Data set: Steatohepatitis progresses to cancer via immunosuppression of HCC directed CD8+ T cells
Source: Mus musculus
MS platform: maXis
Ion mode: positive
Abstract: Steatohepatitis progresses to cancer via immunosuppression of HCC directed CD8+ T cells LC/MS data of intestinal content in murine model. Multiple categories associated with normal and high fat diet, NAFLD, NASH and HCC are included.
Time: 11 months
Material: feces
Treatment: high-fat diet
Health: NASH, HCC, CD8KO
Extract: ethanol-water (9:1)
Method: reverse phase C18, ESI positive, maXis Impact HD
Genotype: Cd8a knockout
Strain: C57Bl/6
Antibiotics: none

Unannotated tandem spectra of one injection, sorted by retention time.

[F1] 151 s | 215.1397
172.1319, 1000
154.1219, 729
215.1365, 510
137.0942, 208
146.1106, 112
109.0965, 109
168.0653, 92
191.1040, 92
155.1277, 86
205.1376, 86
175.1232, 78
121.0839, 75
206.1022, 75
119.0855, 72
120.0796, 72
151.0764, 72
198.1371, 69
145.0426, 66
147.0965, 63
197.1277, 61
173.1090, 58
181.1095, 58

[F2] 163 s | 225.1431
225.1436, 1000
194.1272, 301
195.1248, 266
125.0837, 222
126.0940, 212
210.0931, 177
159.9698, 172
120.0800, 163
127.0998, 163
148.0382, 158
214.1394, 158
153.0251, 153
201.0726, 153
172.0793, 148
179.0372, 148
216.1270, 148
130.0642, 143
105.0306, 138
136.0211, 138
168.0990, 138
193.1433, 138
201.0191, 138

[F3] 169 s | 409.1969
409.1992, 1000
120.0801, 629
280.1205, 469
86.0952, 439
174.0924, 347
273.1617, 338
140.1075, 316
213.1271, 302
166.0863, 284
243.1378, 267
234.1121, 266
244.1214, 210
389.2172, 209
215.1427, 208
407.2318, 199
132.0976, 188
159.0922, 170
116.0727, 168
363.1893, 166
231.1146, 158
293.1195, 153
390.1964, 119

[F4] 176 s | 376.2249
376.2202, 1000
213.1603, 805
120.0799, 729
86.0953, 702
217.1362, 578
185.1667, 562
245.1326, 519
116.0711, 418
229.1544, 368
357.2006, 261
244.1064, 220
263.1468, 214
172.1172, 195
374.2392, 193
264.1438, 185
205.0956, 183
166.0890, 177
233.1685, 177
132.1041, 175
246.1306, 152
215.1361, 150
270.1996, 148

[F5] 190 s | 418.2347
418.2352, 1000
294.1605, 615
193.0976, 385
293.1531, 174
249.1625, 122
205.0962, 106
86.0942, 102
295.1644, 101
301.1196, 89
180.1026, 86
166.0902, 81
120.0798, 71
273.1257, 67
398.1777, 56
416.2114, 54
116.0709, 53
277.1592, 53
416.2585, 50
147.0947, 48
301.1631, 46
207.1117, 44
255.1175, 39

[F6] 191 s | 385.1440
180.1033, 1000
303.1718, 965
116.0709, 513
304.1756, 195
273.1254, 179
245.1308, 167
126.0555, 155
124.0764, 131
120.0803, 125
383.2310, 87
181.1072, 81
86.0965, 48
138.0916, 45
98.0587, 41
305.1829, 40
213.1217, 33
179.0944, 28
383.1928, 28
223.1461, 27
383.1292, 25
194.1222, 25
370.1700, 24

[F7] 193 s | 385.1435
303.1718, 1000
180.1034, 729
116.0706, 381
273.1247, 183
304.1753, 170
245.1299, 164
124.0748, 130
181.1083, 79
126.0541, 78
305.1827, 63
383.2471, 53
120.0802, 49
213.1251, 46
383.2097, 43
385.1487, 42
215.1402, 41
98.0595, 40
86.0953, 33
240.0843, 32
368.2173, 31
243.1364, 31
118.0870, 30

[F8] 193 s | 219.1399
219.1390, 1000
177.0945, 286
135.1176, 96
135.0825, 89
203.1134, 86
159.0804, 75
173.0627, 66
125.0968, 59
131.0025, 58
137.0620, 58
201.1628, 58
191.1428, 56
204.0874, 52
165.0880, 51
163.0743, 47
149.0946, 45
133.0752, 44
187.0510, 44
123.0671, 42
191.1001, 42
131.0471, 40
136.0554, 38

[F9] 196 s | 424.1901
424.1855, 1000
180.1028, 857
303.1700, 682
304.1786, 211
327.1331, 205
422.2929, 152
180.0629, 144
422.2578, 135
120.0793, 133
268.1646, 131
116.0714, 124
86.0954, 121
129.1020, 112
181.1067, 109
281.1278, 97
207.1157, 90
308.1911, 84
398.2327, 77
274.1279, 73
191.1209, 69
406.2042, 69
185.1307, 68

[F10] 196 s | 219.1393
219.1358, 1000
187.1510, 184
177.0944, 110
178.0933, 107
192.0776, 101
97.0731, 89
203.0948, 86
121.0655, 80
202.0731, 74
158.0087, 71
196.1527, 71
176.0927, 68
161.0170, 64
195.0175, 64
132.0099, 61
163.0698, 52
193.0030, 52
173.1371, 49
155.0840, 37

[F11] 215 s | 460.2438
182.1177, 1000
460.2441, 651
345.1796, 617
150.0569, 598
86.0947, 570
154.1240, 530
263.1376, 470
458.2602, 324
120.0828, 296
180.1039, 293
360.1857, 246
457.2357, 227
245.1910, 221
317.1867, 209
356.1766, 193
181.1044, 184
431.7570, 181
191.1163, 178
227.1853, 178
446.1908, 178
181.1268, 168
332.2038, 168

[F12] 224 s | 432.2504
432.2507, 1000
308.1745, 460
263.1797, 204
168.1045, 163
193.0980, 161
86.0950, 136
194.1083, 115
301.1598, 112
310.1847, 104
291.1771, 94
116.0715, 89
307.1721, 89
430.2735, 89
175.1123, 80
154.0866, 79
179.1053, 75
430.1884, 74
300.1728, 70
227.1408, 69
416.2201, 69
120.0803, 68
309.1722, 68

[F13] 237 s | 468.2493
468.2504, 1000
180.1022, 410
466.2551, 305
343.1635, 189
345.1446, 124
297.1592, 121
189.1133, 120
465.3197, 119
229.1584, 115
303.1756, 91
465.2737, 90
449.3129, 87
451.2615, 79
245.1254, 76
120.0803, 73
295.2308, 73
430.1938, 72
449.2348, 72
136.0748, 71
411.2955, 68
195.1124, 65
448.1836, 65

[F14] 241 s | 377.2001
277.2172, 1000
295.2281, 669
179.1448, 453
245.1406, 453
375.2151, 418
163.1126, 343
209.1186, 299
171.1037, 280
181.1212, 263
99.0809, 238
121.1046, 234
375.1340, 182
191.1130, 178
160.1357, 173
227.1280, 173
228.1308, 158
275.2067, 156
341.1984, 153
110.0705, 146
277.1378, 144
95.0468, 141
357.2452, 139

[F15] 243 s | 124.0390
124.0381, 1000
119.0169, 51
113.9620, 29

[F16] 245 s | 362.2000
362.2007, 1000
268.1934, 500
222.1485, 356
288.1608, 240
240.1623, 151
327.2327, 150
133.0338, 144
147.1173, 135
316.1908, 135
317.1992, 131
269.1965, 121
360.1859, 114
159.1148, 97
166.0734, 97
211.1472, 87
240.1245, 87
222.1872, 85
150.0542, 81
171.1317, 80
181.1259, 76
223.1531, 76
315.2133, 74

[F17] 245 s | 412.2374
279.2351, 1000
116.0700, 674
277.2157, 450
218.1192, 430
99.0805, 419
359.1929, 395
246.1124, 391
295.2270, 391
241.1549, 376
213.1281, 372
351.2205, 306
295.1685, 291
317.2118, 287
253.1539, 236
410.2721, 229
229.1263, 225
393.2256, 225
238.1275, 209
410.2314, 209
151.1118, 205
215.1373, 202
339.2365, 198

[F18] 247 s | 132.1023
132.1033, 1000
86.0944, 889
87.1003, 69
113.9646, 63

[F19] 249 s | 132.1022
86.0954, 1000
132.1028, 908

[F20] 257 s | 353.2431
353.2461, 1000
351.2189, 271
333.2120, 238
173.1263, 180
187.1462, 171
143.0813, 156
265.1136, 156
119.0851, 152
337.2209, 152
319.2204, 149
159.1141, 146
288.2067, 143
235.1684, 137
137.0479, 134
328.1729, 134
351.2676, 134
125.0968, 131
351.1799, 131
145.1031, 128
193.0593, 128
335.1312, 128
191.1075, 125

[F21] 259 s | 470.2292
345.1461, 1000
470.2277, 382
346.1496, 199
467.2708, 117
468.2906, 66
180.1043, 62
468.2675, 61
285.1266, 58
431.2939, 56
339.2313, 51
429.2654, 51
164.0694, 42
227.1008, 40
239.1824, 40
255.2059, 40
347.1461, 39
412.2088, 39
451.3252, 39
437.2137, 38
467.7711, 37
161.1344, 36
171.1135, 35

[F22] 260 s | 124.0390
124.0392, 1000
80.0477, 49

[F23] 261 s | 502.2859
502.2811, 1000
274.1945, 579
144.0813, 368
229.1013, 367
371.2488, 327
183.1512, 300
161.1061, 218
500.2955, 204
342.1848, 173
211.1425, 146
499.2033, 146
84.0787, 127
104.0540, 125
275.1993, 124
116.0738, 118
201.1046, 104
499.2845, 98
324.1453, 87
183.1185, 85
185.1356, 85
227.0969, 84
233.1338, 81

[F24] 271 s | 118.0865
118.0874, 1000
116.0709, 159
113.9396, 89

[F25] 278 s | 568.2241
545.2083, 1000
527.1993, 535
411.2235, 404
429.2310, 360
447.2417, 260
546.2099, 224
393.2129, 142
445.2311, 120
543.1925, 119
528.1983, 108
355.2627, 100
412.2260, 99
465.2550, 81
529.2055, 75
373.2799, 67
391.2877, 63
544.1854, 62
525.1788, 59
491.1773, 57
409.2081, 55
430.2373, 52
394.2145, 52

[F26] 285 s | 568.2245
545.2079, 1000
527.2010, 545
411.2215, 446
429.2314, 290
393.2148, 244
447.2441, 198
546.2115, 195
412.2283, 128
528.2029, 108
430.2371, 107
509.1969, 68
547.2182, 66
448.2483, 58
355.2617, 56
373.2756, 52
491.1777, 48
566.3471, 48
566.3781, 44
529.1888, 40
211.1508, 39
374.2786, 39
411.1561, 39

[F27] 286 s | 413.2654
413.2632, 1000
411.2304, 202
411.2991, 174
359.2270, 141
217.1581, 121
135.1174, 114
395.2493, 112
411.2614, 110
339.1958, 108
211.1501, 106
375.2203, 106
315.2342, 102
119.0838, 100
285.2178, 98
297.0864, 98
145.1015, 94
351.2314, 94
311.2000, 86
341.2202, 86
411.1983, 86
340.1861, 84
121.0672, 82

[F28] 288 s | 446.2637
446.2664, 1000
350.2155, 157
159.1161, 140
355.2629, 126
157.1067, 112
121.0959, 108
248.1074, 108
349.2136, 106
413.2911, 103
251.0978, 99
117.0720, 90
129.0681, 89
329.1626, 89
168.1367, 85
187.1408, 81
285.1714, 81
221.1942, 78
236.1292, 78
95.0856, 76
140.0378, 76
256.1686, 76
206.2116, 74

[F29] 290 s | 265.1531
233.1318, 1000
263.1563, 620
242.1358, 512
232.1168, 480
224.1272, 448
254.1488, 316
206.1165, 288
225.1363, 280
215.1190, 272
253.1385, 268
223.1236, 240
169.0677, 236
245.1429, 216
214.1142, 212
255.1420, 208
198.0450, 204
202.0941, 192
129.0957, 184
241.1258, 184
182.1073, 164
105.0692, 144
131.0455, 144

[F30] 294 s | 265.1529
224.1267, 1000
242.1383, 1000
233.1312, 906
263.1489, 792
215.0664, 509
177.0867, 490
254.1485, 453
189.0385, 443
182.0949, 425
236.1321, 415
81.0692, 396
206.1162, 396
167.0403, 387
251.1401, 349
138.9969, 340
229.0780, 330
176.0750, 321
181.1002, 321
230.0947, 321
142.0909, 311
169.0705, 311
234.1390, 311

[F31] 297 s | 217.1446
217.1461, 1000
125.0985, 500
153.0935, 318
135.0228, 198
199.1416, 186
171.1426, 171
213.7741, 136
107.0887, 128
87.0438, 120
188.1127, 120
135.0826, 116
97.0980, 109
215.0941, 109
125.0694, 105
172.0428, 105
215.1191, 97
175.0681, 93
189.1064, 93
83.0844, 89
174.0981, 89
175.1171, 89
156.0655, 70

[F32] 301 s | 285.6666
260.1464, 1000
242.1367, 824
224.1263, 750
215.1208, 646
233.1292, 583
206.1127, 488
272.1574, 440
251.1402, 266
283.1604, 264
274.1577, 262
263.1523, 224
197.1090, 194
218.1274, 192
196.0948, 167
181.0957, 162
225.1350, 142
185.0890, 135
269.1013, 135
271.0930, 135
191.1002, 131
240.1180, 129
203.0649, 126

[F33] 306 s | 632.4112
632.4126, 1000
355.2640, 565
373.2740, 564
465.2542, 394
447.2426, 208
429.2348, 189
391.2859, 162
629.3316, 162
411.2190, 144
614.4047, 139
315.1990, 122
466.2568, 121
375.2824, 97
630.3809, 97
483.2527, 87
463.2365, 85
614.9202, 84
430.2378, 82
119.0872, 80
412.2186, 80
596.9064, 80
374.2771, 77

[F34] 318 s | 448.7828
437.2771, 1000
446.2813, 675
447.2455, 649
437.7778, 313
429.2349, 291
411.2207, 264
429.2740, 223
355.2637, 207
410.2596, 207
411.3033, 192
428.2745, 188
159.1163, 182
147.1150, 161
149.0966, 151
446.7763, 149
419.2703, 140
401.2493, 139
410.7581, 123
199.1503, 122
353.2462, 120
161.0965, 115
175.1477, 106

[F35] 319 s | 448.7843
437.2746, 1000
447.2396, 900
446.2778, 729
429.2360, 562
447.2720, 528
355.2644, 495
401.2535, 395
428.2670, 385
419.2626, 361
411.2184, 328
446.7829, 264
356.2789, 258
437.7760, 254
431.3072, 247
121.1052, 224
193.1235, 224
446.2231, 224
430.2395, 221
414.3016, 211
185.1322, 187
257.1848, 184
212.1177, 181

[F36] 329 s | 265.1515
224.1287, 1000
233.1315, 808
215.1261, 748
242.1362, 519
205.1047, 350
223.1199, 350
241.1261, 346
245.1385, 301
131.0886, 218
232.1247, 207
254.1484, 192
251.1331, 169
168.0867, 158
243.9497, 150
158.1065, 147
250.1274, 143
224.7912, 132
251.1626, 132
176.0990, 128
165.0627, 124
191.1020, 124
129.0931, 120

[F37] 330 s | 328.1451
328.1438, 1000
298.1331, 316
268.1220, 220
208.1001, 153
299.1408, 93
203.1094, 68
275.1327, 58
236.1621, 45
223.1168, 42
231.1441, 42
217.1116, 41
229.1102, 41
294.1651, 38
215.1057, 37
222.1181, 36
137.0448, 35
203.1483, 35
294.3554, 35
207.1438, 34
209.1095, 34
238.0778, 34
107.0822, 32

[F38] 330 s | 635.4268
635.4284, 1000
545.3971, 257
390.2983, 182
632.3863, 100
633.4301, 99
546.4028, 91
492.3371, 85
527.3871, 76
451.2848, 75
228.1238, 74
600.3944, 73
373.2830, 72
632.4183, 72
391.3047, 68
633.3232, 64
438.2968, 57
632.9274, 46
200.1384, 46
210.1144, 42
303.2290, 42
355.2682, 42
617.3205, 42

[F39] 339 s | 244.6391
242.1364, 1000
233.1315, 755
224.1262, 453
215.1233, 155
206.1161, 69
170.0788, 67
234.1402, 56
235.1249, 49
81.0700, 48
175.0352, 41
197.1115, 40
233.8090, 36
186.1441, 35
203.0608, 33
119.0841, 32
125.0439, 31
147.1168, 29
217.0859, 29
179.0360, 28
191.1041, 28
161.0780, 27
188.0897, 27

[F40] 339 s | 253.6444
242.1375, 1000
233.1349, 376
106.0633, 198
243.1082, 165
226.9175, 153
224.1168, 149
239.1673, 149
81.0654, 136
145.1022, 136
235.1021, 136
244.1271, 128
181.0906, 124
216.1216, 124
150.1315, 116
173.1310, 116
184.9947, 116
209.1135, 116
249.8342, 116
156.0913, 112
161.1344, 112
252.0638, 112
107.0846, 107

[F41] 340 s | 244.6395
242.1363, 1000
233.1312, 807
224.1257, 575
243.1372, 91
206.1142, 75
215.1228, 69
203.1024, 67
81.0693, 57
197.1117, 57
176.0769, 53
170.0771, 49
168.0634, 46
199.0989, 41
203.0611, 39
234.1316, 39
193.0407, 36
131.0838, 34
205.1014, 33
198.2250, 32
235.1244, 31
203.8756, 30
221.0726, 30

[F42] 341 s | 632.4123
355.2647, 1000
465.2522, 565
632.4125, 420
447.2411, 407
373.2782, 266
429.2319, 209
356.2665, 201
623.9122, 176
466.2563, 156
374.2747, 145
337.2563, 95
483.2672, 95
623.4166, 90
411.2291, 81
614.9024, 72
624.4144, 69
448.2516, 65
357.2696, 64
393.2086, 64
246.1574, 53
412.2251, 48
419.2619, 48

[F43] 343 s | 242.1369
233.1318, 1000
242.1351, 981
224.1275, 419
196.0972, 118
215.1277, 111
206.1128, 84
176.0842, 77
131.0784, 75
81.0673, 68
129.0397, 67
183.0859, 67
197.1025, 65
149.1376, 63
193.1235, 63
167.0710, 56
179.0842, 55
149.0592, 51
171.0358, 51
163.0750, 50
203.1001, 50
226.9771, 50
203.0428, 48

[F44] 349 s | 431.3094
412.2841, 1000
429.2522, 938
413.3029, 739
123.0802, 664
397.3055, 596
145.1008, 473
253.1934, 466
268.2066, 452
415.3198, 431
200.1432, 425
413.2695, 411
254.1893, 390
187.1449, 363
429.3072, 363
175.1524, 356
287.1713, 356
357.2749, 349
255.2073, 342
314.2080, 336
99.0779, 329
287.1940, 329
204.1015, 315

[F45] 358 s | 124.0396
124.0392, 1000
96.0377, 29

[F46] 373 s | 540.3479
142.0267, 1000
399.3267, 300
161.1324, 132
538.3092, 101
148.0590, 93
537.3408, 86
538.3517, 76
93.0692, 72
215.1768, 69
297.1819, 66
505.3145, 66
522.3517, 61
199.1521, 54
160.1183, 48
467.3127, 48
489.2871, 48
135.1223, 46
301.2505, 45
149.1321, 44
109.1049, 43
303.1956, 43
263.1350, 42

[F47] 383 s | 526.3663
142.0269, 1000
367.3318, 179
523.3242, 161
385.3585, 140
175.1485, 114
524.3423, 112
161.1324, 111
173.1305, 99
143.0263, 91
526.3716, 91
386.3416, 81
199.1494, 75
508.3709, 74
239.1664, 68
524.2758, 62
159.1251, 57
523.3742, 57
189.1700, 56
327.1227, 54
506.4178, 54
163.1461, 53
283.2436, 53

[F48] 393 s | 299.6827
265.1565, 1000
256.1540, 647
247.1478, 500
238.1422, 350
224.1243, 304
286.1756, 190
239.1405, 186
189.0820, 173
267.1572, 154
207.9471, 150
159.1134, 137
283.2820, 137
169.1017, 131
186.1072, 131
81.0645, 127
229.1384, 121
135.0578, 118
158.1169, 114
287.1855, 114
298.1772, 114
155.1131, 111
201.1161, 105

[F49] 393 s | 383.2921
383.2872, 1000
337.2572, 164
347.2596, 155
365.2693, 155
159.1185, 150
199.1516, 140
161.1367, 135
213.1648, 127
171.1134, 117
84.0808, 113
317.2509, 111
363.2527, 104
381.2452, 101
227.1842, 97
381.3160, 93
381.2847, 90
367.2510, 89
241.1921, 85
147.1160, 78
329.2504, 73
338.2221, 73
119.0837, 69

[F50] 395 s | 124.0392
124.0381, 1000
80.0459, 35
102.9964, 28

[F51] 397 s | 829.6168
401.3047, 1000
357.2795, 647
383.2948, 586
318.3001, 480
419.3156, 308
402.3091, 268
358.2823, 228
384.2997, 172
337.2531, 171
420.3213, 144
355.2605, 125
437.3265, 107
319.3095, 86
375.2889, 84
211.1476, 78
829.6152, 78
173.1326, 76
201.1644, 65
221.1570, 60
159.1178, 59
199.1514, 56
282.2824, 54

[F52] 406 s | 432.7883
357.2808, 1000
412.2746, 774
421.2814, 741
431.2488, 729
413.2392, 533
421.7821, 365
412.7768, 325
403.2707, 290
358.2838, 224
395.2282, 165
403.7740, 156
414.2403, 152
394.2625, 120
175.1515, 75
396.2327, 73
422.2828, 63
147.1191, 59
275.2012, 59
359.2857, 58
404.2747, 56
221.1524, 50
335.1646, 49

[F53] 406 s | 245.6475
225.1324, 1000
234.1380, 780
95.0849, 441
160.1342, 350
244.1229, 339
124.0871, 316
156.0635, 288
93.0679, 266
216.1279, 260
177.0872, 249
235.0748, 237
181.1275, 203
102.9178, 198
151.0742, 198
146.0669, 192
176.1208, 192
207.1167, 192
225.2678, 192
174.1436, 181
81.0654, 175
131.0882, 158
171.0311, 158

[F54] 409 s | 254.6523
234.1391, 1000
225.1320, 930
177.0870, 281
197.1017, 240
243.1412, 240
216.1293, 182
233.1306, 167
239.1494, 156
83.0873, 148
149.1319, 148
81.0709, 146
235.1006, 135
119.0845, 130
251.1035, 99
186.1092, 96
195.0848, 96
109.1003, 94
85.0616, 83
150.0642, 83
237.1445, 83
164.0803, 78
240.0966, 78

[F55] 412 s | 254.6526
225.1342, 1000
234.1419, 518
184.0971, 298
233.1298, 165
216.1275, 162
243.1472, 162
197.1055, 159
135.1141, 146
245.1440, 142
196.0743, 136
246.1522, 129
95.0865, 123
237.1484, 113
178.0936, 110
190.1080, 110
177.0859, 107
225.0975, 107
231.0886, 107
110.0397, 104
156.0779, 104
93.0673, 100
171.0836, 100

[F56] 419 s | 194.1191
135.0493, 1000
109.1019, 535
121.0750, 479
119.0846, 366
171.0307, 310
171.9882, 310
175.1123, 310
110.1058, 296

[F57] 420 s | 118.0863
118.0861, 1000
117.0513, 113
117.9625, 85

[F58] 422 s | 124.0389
124.0388, 1000
102.9721, 37

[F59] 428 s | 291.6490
180.9578, 1000
136.9314, 983
240.1001, 966
162.9455, 793
118.9220, 741
184.0726, 672
93.0717, 569
191.1397, 569
139.0313, 552
263.1411, 552
154.9433, 517
145.1072, 500
149.0852, 500
229.1139, 500
95.0796, 483
228.9808, 483
201.1277, 466
241.1337, 466
255.2391, 448
275.1936, 448
237.1654, 431
104.1051, 414

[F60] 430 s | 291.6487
180.9609, 1000
104.1064, 964
210.9638, 873
131.0004, 655
118.9189, 636
282.1813, 636
86.0942, 600
119.0172, 600
101.0973, 582
121.0682, 545
189.1610, 491
244.1186, 491
192.1400, 473
266.9164, 473
270.1487, 473
151.1004, 455
187.0074, 455
198.9643, 455
208.9907, 455
273.1065, 455
166.0570, 436
265.1974, 436

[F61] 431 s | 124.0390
124.0388, 1000
121.0345, 54

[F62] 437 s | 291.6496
184.0748, 1000
136.9311, 929
180.9610, 737
91.0533, 495
272.8238, 485
257.1924, 414
186.0175, 384
262.1033, 384
275.2025, 384
210.9745, 374
259.0978, 354
81.0678, 344
147.0931, 333
261.1336, 333
93.0654, 323
203.0917, 313
137.1309, 303
176.0568, 303
255.1354, 303
154.9430, 283
162.8353, 283
197.1039, 283

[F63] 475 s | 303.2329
303.2332, 1000
119.0838, 290
105.0684, 286
167.1110, 268
201.1689, 234
267.2142, 216
131.0875, 199
184.0726, 195
79.0550, 190
274.1698, 182
281.1528, 182
283.1554, 177
276.1644, 173
260.1734, 169
189.1626, 165
81.0675, 151
88.0850, 151
191.1812, 151
271.1296, 151
141.0713, 143
125.0011, 139
129.0716, 130
